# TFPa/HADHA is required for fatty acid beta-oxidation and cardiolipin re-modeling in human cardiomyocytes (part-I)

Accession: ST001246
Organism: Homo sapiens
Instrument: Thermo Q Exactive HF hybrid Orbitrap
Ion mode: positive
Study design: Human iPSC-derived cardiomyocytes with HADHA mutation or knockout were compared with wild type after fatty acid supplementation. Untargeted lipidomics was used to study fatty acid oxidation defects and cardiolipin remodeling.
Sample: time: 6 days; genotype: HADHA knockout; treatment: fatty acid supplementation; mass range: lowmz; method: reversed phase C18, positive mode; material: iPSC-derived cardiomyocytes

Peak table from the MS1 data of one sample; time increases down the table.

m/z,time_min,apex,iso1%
787.6040,6.11,3.5e5,-
760.6224,6.11,3.3e5,-
338.3416,6.11,3.2e5,-
680.4810,6.11,3.1e5,-
808.5252,6.11,3.0e5,-
279.1770,6.11,2.9e5,-
664.4567,6.11,2.9e5,-
599.5035,6.11,2.9e5,-
857.6738,6.11,2.7e5,-
822.5980,6.11,2.4e5,-
371.3156,6.11,2.3e5,-
704.6184,6.11,2.3e5,-
203.9055,6.11,2.2e5,-
199.6557,6.11,2.1e5,-
1072.3081,6.11,2.0e5,44
744.5898,6.11,1.9e5,-
432.2379,6.11,1.8e5,-
192.8949,6.11,1.8e5,-
131.1623,6.11,2.2e6,-
777.6197,6.11,3.6e5,-
437.3454,6.11,2.9e5,-
655.4696,6.11,2.8e5,-
124.0870,6.12,3.8e5,-
214.0738,6.12,3.5e5,-
214.0706,6.12,2.4e5,-
761.6525,6.13,1.0e6,-
662.5673,6.13,6.7e5,-
821.6229,6.13,3.3e5,-
166.0975,6.13,3.2e5,-
837.6841,6.13,2.6e5,-
718.6346,6.13,2.6e5,51
214.0800,6.14,1.0e6,-
742.5357,6.15,1.6e6,39
156.1131,6.15,1.3e6,-
764.5182,6.15,4.3e5,48
722.5601,6.16,9.7e5,-
589.4802,6.16,9.5e5,36
776.6156,6.16,6.6e5,-
762.6565,6.16,5.0e5,15
604.5062,6.16,2.8e5,45
1155.0198,6.16,2.8e5,77
846.6342,6.16,2.3e5,45
681.4847,6.16,2.2e5,-
317.1149,6.16,2.1e5,-
684.2029,6.16,1.8e5,71
824.6520,6.16,2.5e6,46
665.5114,6.16,2.0e6,53
653.6553,6.16,1.6e6,42
1154.0758,6.16,1.5e6,76
610.5875,6.16,1.5e6,39
667.6709,6.16,8.4e5,56
688.5875,6.16,4.7e5,-
778.5694,6.16,4.3e5,52
141.6348,6.16,2.4e5,-
639.6399,6.16,2.2e5,-
1133.0956,6.16,2.2e5,-
778.6167,6.18,7.3e5,56
890.6629,6.18,3.8e5,-
624.6037,6.18,3.5e5,-
625.6004,6.18,2.3e5,-
1132.0938,6.19,2.5e5,-
586.5310,6.19,2.4e5,-
643.5295,6.19,2.2e5,-
756.6340,6.19,5.1e5,62
187.0575,6.19,4.1e5,-
214.1014,6.21,8.9e5,-
160.0227,6.21,4.5e5,-
180.1594,6.22,4.9e5,-
447.3469,6.22,2.7e5,-
214.1467,6.22,2.2e5,-
550.5557,6.22,2.6e6,46
686.5717,6.22,1.5e6,54
784.5847,6.22,1.5e6,49
236.1675,6.22,1.1e6,-
209.0807,6.22,9.5e5,-
605.5494,6.22,9.1e5,35
813.6840,6.22,9.0e5,40
186.6389,6.22,7.9e5,-
786.5990,6.22,7.7e5,-
716.5591,6.22,7.5e5,48
802.6316,6.22,6.3e5,53
790.5301,6.22,5.6e5,50
188.6401,6.22,5.2e5,-
186.6443,6.22,4.8e5,-
393.2902,6.22,4.0e5,-
798.5392,6.22,3.6e5,-
186.8897,6.22,3.5e5,-
188.6455,6.22,3.3e5,-
680.4804,6.22,3.3e5,-
350.2541,6.22,3.1e5,-
265.1434,6.22,2.9e5,-
188.8911,6.22,2.7e5,-
810.6375,6.22,2.6e5,-
691.5274,6.22,2.5e5,-
664.4569,6.22,2.5e5,-
759.5722,6.22,2.5e5,-
637.6607,6.22,2.3e5,-
419.3154,6.22,2.2e5,-
515.4132,6.22,2.2e5,-
784.5236,6.22,2.2e5,-
186.8949,6.22,2.1e5,-
766.5751,6.22,2.1e5,-
692.5259,6.22,2.1e5,-
848.6515,6.22,1.9e5,-
311.2582,6.22,1.9e5,-
720.5892,6.22,1.8e5,-
188.8960,6.22,1.8e5,-
593.5137,6.23,3.1e5,52
339.2896,6.23,2.7e5,-
764.5729,6.23,2.0e5,-
742.5744,6.23,1.9e5,-
314.2772,6.23,1.9e5,-
805.6786,6.24,6.0e5,53
821.6510,6.24,4.4e5,-
862.6298,6.24,2.7e5,-
121.0284,6.24,2.6e5,-
214.0704,6.24,1.9e5,-
575.5029,6.25,8.9e5,49
313.2734,6.25,8.8e5,-
631.4698,6.25,7.5e5,39
337.2736,6.25,6.4e5,26
768.5876,6.25,3.1e5,63
152.0472,6.25,2.9e5,-
152.6322,6.25,2.2e5,-
592.5661,6.26,7.1e5,44
853.6767,6.26,5.5e5,51
694.6346,6.26,5.4e5,43
794.5665,6.27,4.0e5,-
638.5706,6.27,1.3e6,42
680.6189,6.27,5.6e5,51
830.6474,6.27,2.7e5,46
574.5559,6.27,2.1e5,-
614.5481,6.28,2.9e5,48
198.1766,6.28,2.8e5,-
666.6027,6.28,2.2e5,56
150.0267,6.29,1.9e6,-
214.1012,6.29,7.8e5,-
214.0739,6.30,3.8e5,-
226.2167,6.30,2.0e5,-
135.0837,6.30,5.3e5,-
799.6368,6.31,5.9e5,-
130.1612,6.31,3.5e5,-
779.5753,6.31,2.4e5,-
640.5642,6.31,2.3e5,-
156.1131,6.32,1.4e6,-
664.5897,6.32,1.1e6,42
757.5930,6.32,7.3e5,26
663.5671,6.32,5.6e5,-
706.6346,6.32,4.5e5,-
601.5188,6.32,4.2e5,-
720.6503,6.32,4.1e5,60
618.5822,6.32,3.3e5,-
493.4080,6.32,2.7e5,-
692.6188,6.32,2.4e5,-
619.5297,6.32,2.4e5,-
339.2898,6.32,1.9e5,-
657.4853,6.32,5.0e5,51
602.5207,6.34,2.3e5,-
707.6374,6.34,2.0e5,-
770.6033,6.35,2.6e6,48
131.1623,6.35,2.2e6,-
436.3418,6.35,1.1e6,31
824.5539,6.35,8.1e5,56
794.6033,6.35,7.3e5,47
796.5832,6.35,7.3e5,54
863.6335,6.35,5.1e5,-
435.3216,6.35,3.4e5,-
371.2403,6.35,3.3e5,-
734.5688,6.35,2.9e5,-
750.5587,6.35,2.8e5,-
187.1521,6.35,2.4e5,-
800.6731,6.35,2.0e5,-
665.5116,6.35,2.0e5,-
664.4577,6.35,1.9e5,-
464.3734,6.35,2.8e5,-
353.2517,6.35,2.1e5,-
131.1623,6.38,2.3e6,-
279.1449,6.38,2.7e5,-
864.6363,6.38,1.9e5,-
776.5562,6.38,1.6e6,61
1156.7686,6.38,1.1e6,60
862.6296,6.38,9.2e5,-
866.6633,6.38,5.8e5,54
1134.7862,6.38,4.8e5,57
1131.7568,6.38,2.8e5,-
304.2127,6.38,2.2e5,-
644.5975,6.39,1.9e5,-
610.6254,6.41,2.1e6,43
638.6555,6.41,6.6e5,47
798.5391,6.41,5.6e5,54
568.5682,6.41,5.1e5,40
1130.7538,6.41,4.0e5,-
796.6190,6.41,3.5e5,52
589.5555,6.41,3.5e5,-
141.3888,6.41,3.4e5,-
624.6416,6.41,2.7e5,48
590.5482,6.41,2.3e5,-
141.3923,6.41,2.1e5,-
1130.1254,6.41,2.0e5,96
282.2794,6.41,1.9e5,-
